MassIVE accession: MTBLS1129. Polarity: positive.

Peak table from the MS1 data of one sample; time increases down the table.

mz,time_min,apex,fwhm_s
566.889,10.59,2.0e4,1
702.861,10.59,2.0e4,1
634.876,10.59,1.7e4,1
576.409,10.59,1.7e4,2
902.579,10.59,1.6e4,1
770.852,10.59,1.5e4,1
532.383,10.59,1.5e4,17
620.435,10.59,1.3e4,2
148.087,10.59,1.2e4,4
904.597,10.59,1.1e4,1
664.465,10.59,9.1e3,2
189.114,10.59,8.1e3,8
906.818,10.59,8.0e3,1
206.138,10.59,7.0e3,1
110.071,10.59,6.4e3,145
523.856,10.59,6.0e3,7
213.114,10.59,5.3e3,2
207.125,10.59,4.7e3,4
294.937,10.59,4.5e3,2
708.490,10.59,4.4e3,1
216.125,10.59,3.1e3,8
843.502,10.59,2.4e3,1
437.234,10.60,2.0e4,2
860.603,10.60,1.8e4,2
291.887,10.60,1.1e4,2
306.892,10.60,9.6e3,4
163.099,10.60,8.0e3,8
327.201,10.60,5.9e3,3
820.612,10.60,5.2e3,2
474.834,10.60,1.8e4,1
309.088,10.60,1.8e4,1
870.546,10.60,1.6e4,1
830.564,10.60,1.6e4,2
385.902,10.60,1.4e4,1
822.642,10.60,1.1e4,2
328.897,10.60,8.7e3,2
872.557,10.60,8.5e3,2
311.086,10.60,6.6e3,1
729.583,10.60,4.7e3,2
432.281,10.60,4.6e3,5
974.488,10.60,4.5e3,2
741.529,10.60,3.6e3,2
295.164,10.60,3.3e3,3
793.564,10.61,2.0e4,1
425.784,10.61,2.0e4,2
372.269,10.61,1.9e4,2
718.569,10.61,1.9e4,1
362.236,10.61,1.8e4,2
398.762,10.61,1.7e4,2
426.320,10.61,1.6e4,2
776.555,10.61,1.6e4,2
736.586,10.61,1.6e4,2
392.280,10.61,1.6e4,2
788.897,10.61,1.5e4,1
477.760,10.61,1.5e4,2
257.939,10.61,1.4e4,2
405.791,10.61,1.3e4,2
404.786,10.61,1.3e4,2
700.528,10.61,1.3e4,2
426.793,10.61,1.3e4,2
403.755,10.61,1.2e4,3
717.586,10.61,1.1e4,2
771.613,10.61,1.1e4,2
502.291,10.61,1.0e4,3
411.767,10.61,9.5e3,2
406.790,10.61,9.5e3,2
424.776,10.61,9.4e3,2
478.765,10.61,8.3e3,2
807.082,10.61,8.2e3,1
361.273,10.61,8.1e3,2
336.220,10.61,7.9e3,1
360.849,10.61,7.7e3,3
216.950,10.61,7.3e3,1
382.750,10.61,6.7e3,2
453.785,10.61,6.4e3,2
730.584,10.61,6.0e3,2
786.076,10.61,5.6e3,2
456.756,10.61,5.6e3,2
773.061,10.61,5.5e3,1
384.768,10.61,4.3e3,2
438.793,10.61,4.1e3,2
738.529,10.61,4.0e3,2
387.772,10.61,3.8e3,1
561.524,10.61,3.7e3,2
476.312,10.61,3.5e3,2
852.677,10.61,3.3e3,1
613.555,10.61,3.0e3,1
605.550,10.61,2.0e4,2
395.757,10.61,1.8e4,2
577.518,10.61,1.8e4,3
100.957,10.61,1.7e4,4
143.980,10.61,1.4e4,2
490.812,10.61,1.1e4,3
142.984,10.61,1.0e4,2
331.844,10.61,9.3e3,3
370.747,10.61,9.1e3,2
381.741,10.61,8.3e3,2
601.520,10.61,7.5e3,2
425.310,10.61,7.0e3,2
473.734,10.61,6.6e3,2
339.287,10.61,6.6e3,3
383.756,10.61,5.9e3,2
575.503,10.61,5.7e3,2
364.257,10.61,5.5e3,2
625.518,10.61,4.9e3,3
223.990,10.61,4.8e3,3
611.542,10.61,4.6e3,2
229.896,10.61,4.4e3,3
599.505,10.61,4.3e3,3
380.261,10.61,4.2e3,3
801.683,10.61,4.1e3,1
523.209,10.61,3.9e3,2
487.247,10.61,3.7e3,2
419.845,10.61,3.6e3,2
462.823,10.61,3.4e3,2
886.524,10.61,3.4e3,2
655.565,10.61,3.3e3,2
202.897,10.61,3.3e3,1
370.352,10.61,3.0e3,6
312.917,10.61,2.9e3,3
248.900,10.62,1.6e4,16
288.920,10.62,1.5e4,8
242.913,10.62,1.4e4,5
289.891,10.62,1.2e4,3
472.737,10.62,1.1e4,2
299.890,10.62,9.8e3,3
256.941,10.62,8.3e3,9
928.497,10.62,8.2e3,1
265.900,10.62,7.8e3,1
485.744,10.62,6.2e3,2
173.930,10.62,5.0e3,2
339.291,10.62,5.0e3,3
434.303,10.62,4.6e3,2
300.893,10.62,4.6e3,3
466.216,10.62,3.4e3,3
228.898,10.62,3.1e3,5
222.104,10.62,2.9e3,2
420.763,10.62,1.3e4,3
421.773,10.62,9.4e3,2
167.985,10.62,9.1e3,4
378.209,10.62,6.6e3,2
335.168,10.62,5.2e3,3
379.251,10.62,5.0e3,2
481.724,10.62,3.9e3,3
376.822,10.62,3.7e3,3
388.254,10.62,2.7e3,2
111.019,10.62,2.5e3,4
303.883,10.63,1.1e4,6
369.350,10.63,9.4e3,3
150.995,10.63,3.5e3,2
281.858,10.63,2.6e3,3
104.958,10.63,2.6e3,5
124.957,10.63,1.5e4,6
149.956,10.63,7.3e3,6
135.992,10.63,7.1e3,4
254.915,10.63,6.6e3,3
285.892,10.63,5.6e3,14
286.892,10.63,5.5e3,2
480.723,10.63,4.6e3,3
943.409,10.63,4.4e3,2
945.406,10.63,3.9e3,1
213.888,10.63,3.7e3,3
117.959,10.63,3.5e3,7
154.004,10.63,3.5e3,19
270.888,10.63,3.3e3,1
971.427,10.63,3.2e3,2
69.994,10.63,2.9e3,4
91.008,10.63,2.8e3,5
969.417,10.63,2.8e3,1
179.986,10.63,2.5e3,7
274.907,10.63,2.4e3,3
480.235,10.63,2.4e3,1
277.860,10.64,1.7e4,3
246.861,10.64,1.3e4,7
133.927,10.64,1.2e4,3
99.513,10.64,8.4e3,6
184.002,10.64,8.1e3,15
225.911,10.64,7.8e3,4
279.859,10.64,7.5e3,3
108.961,10.64,6.9e3,6
155.975,10.64,6.6e3,5
408.785,10.64,5.6e3,6
243.919,10.64,4.9e3,3
263.888,10.64,4.8e3,6
304.895,10.64,4.0e3,4
359.818,10.64,3.9e3,4
264.873,10.64,3.8e3,18
201.975,10.64,3.6e3,4
94.966,10.64,3.5e3,5
282.910,10.64,3.4e3,3
100.511,10.64,3.0e3,6
227.945,10.64,2.8e3,14
220.862,10.64,2.6e3,4
318.793,10.64,2.5e3,3
142.976,10.64,2.0e4,11
259.892,10.64,1.6e4,3
126.969,10.64,1.5e4,4
91.505,10.64,1.0e4,5
127.968,10.64,9.6e3,5
90.008,10.64,7.3e3,11
363.788,10.64,7.1e3,16
294.865,10.64,6.1e3,5
295.868,10.64,4.1e3,4
378.814,10.64,3.4e3,7
199.977,10.64,3.4e3,3
238.943,10.64,3.1e3,4
290.920,10.64,2.4e3,5
394.789,10.64,2.3e3,1
68.994,10.65,1.7e4,10
136.463,10.65,7.7e3,8
186.957,10.65,6.7e3,6
156.986,10.65,5.6e3,6
127.457,10.65,4.8e3,6
195.993,10.65,4.4e3,8
304.890,10.65,4.2e3,2
252.971,10.65,3.1e3,13
160.987,10.65,2.4e3,2
98.513,10.66,1.5e4,12
125.082,10.66,8.8e3,7
72.937,10.66,4.5e3,18
280.883,10.66,3.4e3,6
278.894,10.66,8.2e3,6
88.509,10.66,4.0e3,10
147.971,10.66,3.3e3,8
275.888,10.67,1.7e4,7
115.978,10.67,1.5e4,11
392.815,10.67,1.4e4,8
167.549,10.67,2.8e3,16
81.522,10.67,1.9e4,9
204.968,10.67,2.5e3,7
112.957,10.68,1.6e4,12
176.971,10.68,1.2e4,18
265.900,10.68,4.7e3,7
73.532,10.68,2.5e3,10
118.065,10.68,9.9e3,10
82.014,10.68,4.1e3,17
223.990,10.68,3.8e3,3
262.919,10.68,3.3e3,7
477.772,10.68,2.7e3,8
61.008,10.69,5.4e3,8
202.895,10.69,3.1e3,17
297.874,10.70,7.5e3,11
244.946,10.70,5.0e3,11
365.828,10.70,3.4e3,14
372.870,10.70,3.7e3,10
325.870,10.70,3.4e3,11
331.842,10.71,6.9e3,9
236.939,10.71,6.5e3,12
237.907,10.71,5.7e3,9
344.875,10.71,3.2e3,8
56.966,10.71,3.1e3,13
321.898,10.71,3.0e3,32
171.992,10.71,2.1e4,26
167.012,10.71,1.9e4,21
226.955,10.71,3.1e3,8
208.943,10.72,1.6e4,17
211.953,10.72,2.9e3,25
245.917,10.72,2.3e3,3
272.926,10.72,6.5e3,7
348.824,10.72,3.8e3,16
376.824,10.73,2.6e3,3
298.878,10.73,3.5e3,8
449.781,10.73,3.0e3,13
332.851,10.73,2.5e3,14
338.901,10.73,2.4e3,15
217.994,10.74,2.3e3,4
246.864,10.74,8.7e3,4
191.939,10.75,4.3e3,43
148.976,10.75,5.9e3,17
404.815,10.75,2.8e3,11
243.922,10.76,4.7e3,16
246.861,10.77,9.6e3,3
156.990,10.77,2.4e3,8
131.972,10.77,7.1e3,25
259.895,10.78,2.0e4,19
320.829,10.78,4.7e3,17
199.976,10.79,3.9e3,15
247.894,10.80,7.0e3,4
234.949,10.80,2.7e3,4
175.535,10.81,3.5e3,20
155.991,10.82,6.5e3,23
407.829,10.82,2.3e3,21
152.995,10.83,5.5e3,27
234.949,10.84,3.6e3,2
302.927,10.84,3.3e3,37
334.870,10.85,6.3e3,16
247.891,10.85,4.8e3,22
423.805,10.85,2.4e3,15
274.948,10.85,2.4e3,5
318.898,10.86,5.8e3,22
236.070,10.86,3.6e3,5
261.895,10.87,4.3e3,3
275.888,10.87,3.4e3,12
295.880,10.87,3.2e3,31
210.935,10.87,2.4e3,15
236.942,10.88,5.4e3,7
217.994,10.88,2.9e3,5
274.951,10.89,2.5e3,6
165.047,10.89,2.3e3,15
234.949,10.90,4.0e3,2
323.879,10.90,3.4e3,28
257.975,10.90,3.3e3,2
252.968,10.91,2.5e3,2
217.997,10.92,3.1e3,3
218.974,10.92,5.4e3,9
166.470,10.92,2.8e3,23
352.881,10.95,2.8e3,21
145.955,10.95,3.2e3,26
243.922,10.96,2.7e3,3
279.092,10.96,5.2e3,58
236.942,10.97,5.4e3,2
217.994,10.97,3.3e3,2
220.023,10.97,2.8e3,6
190.965,10.98,2.7e3,20
336.909,10.99,4.8e3,29
279.910,10.99,2.9e3,3
88.954,11.00,1.9e4,2
194.154,11.00,1.1e4,42
280.099,11.00,8.9e3,3
77.040,11.00,7.3e3,1
100.113,11.00,6.8e3,2
350.832,11.00,6.2e3,2
461.805,11.00,2.4e3,3
216.952,11.00,2.4e3,3
142.962,11.01,7.2e3,2
305.900,11.01,6.4e3,42
217.997,11.01,3.5e3,2
239.969,11.01,2.7e3,3
307.905,11.01,3.5e3,65
112.956,11.02,4.8e3,25
218.974,11.03,5.3e3,8
272.933,11.04,2.7e3,2
156.990,11.04,2.3e3,43
219.896,11.09,4.4e3,17
257.979,11.10,4.5e3,12
217.994,11.10,3.4e3,14
288.920,11.10,2.4e3,7
278.935,11.10,3.6e3,40
274.958,11.10,2.4e3,2
272.933,11.11,2.5e3,3
239.966,11.11,2.4e3,7
216.086,11.13,2.5e3,5
216.089,11.14,2.4e3,4
325.915,11.15,3.9e3,56
219.005,11.16,4.4e3,2
155.977,11.17,3.7e3,8
144.999,11.18,3.2e3,4
236.939,11.18,5.4e3,6
236.070,11.20,2.0e4,14
257.979,11.20,5.6e3,2
111.983,11.21,4.3e3,3
279.907,11.22,4.0e3,16
257.975,11.24,6.1e3,2
272.933,11.25,2.7e3,7
274.961,11.27,2.5e3,5
336.909,11.27,2.6e3,11
155.977,11.28,3.4e3,32
216.083,11.28,2.4e3,3
220.169,11.30,2.5e3,3
231.904,11.31,2.5e3,17
111.984,11.31,3.1e3,2
279.907,11.32,4.2e3,6
219.005,11.33,5.3e3,17
357.080,11.33,2.9e3,11
220.166,11.33,2.5e3,4
217.997,11.34,3.8e3,6
254.997,11.41,5.4e3,37
236.936,11.41,4.4e3,2
231.907,11.41,2.6e3,1
276.895,11.42,3.1e3,6
219.899,11.43,3.2e3,6
220.166,11.44,2.7e3,4
220.169,11.44,2.7e3,9
257.975,11.46,8.2e3,7
273.951,11.47,2.1e4,47
219.896,11.47,3.5e3,23
302.928,11.48,2.4e3,13
88.953,11.50,1.9e4,2
77.039,11.50,1.4e4,1
198.940,11.50,1.0e4,1
188.920,11.50,9.1e3,2
231.909,11.50,6.9e3,4
100.113,11.50,6.4e3,1
280.097,11.50,5.7e3,1
350.831,11.50,5.5e3,2
368.844,11.50,4.8e3,2
404.934,11.50,4.7e3,2
428.003,11.50,3.0e3,2
192.941,11.50,2.9e3,1
464.809,11.50,2.4e3,2
461.807,11.50,2.4e3,1
219.008,11.51,4.3e3,5
216.086,11.51,2.6e3,3
236.939,11.51,4.4e3,5
220.169,11.52,2.8e3,3
111.982,11.53,2.5e3,2
273.951,11.54,2.1e4,3
216.089,11.55,2.6e3,3
276.895,11.55,2.3e3,9
220.166,11.56,2.7e3,5
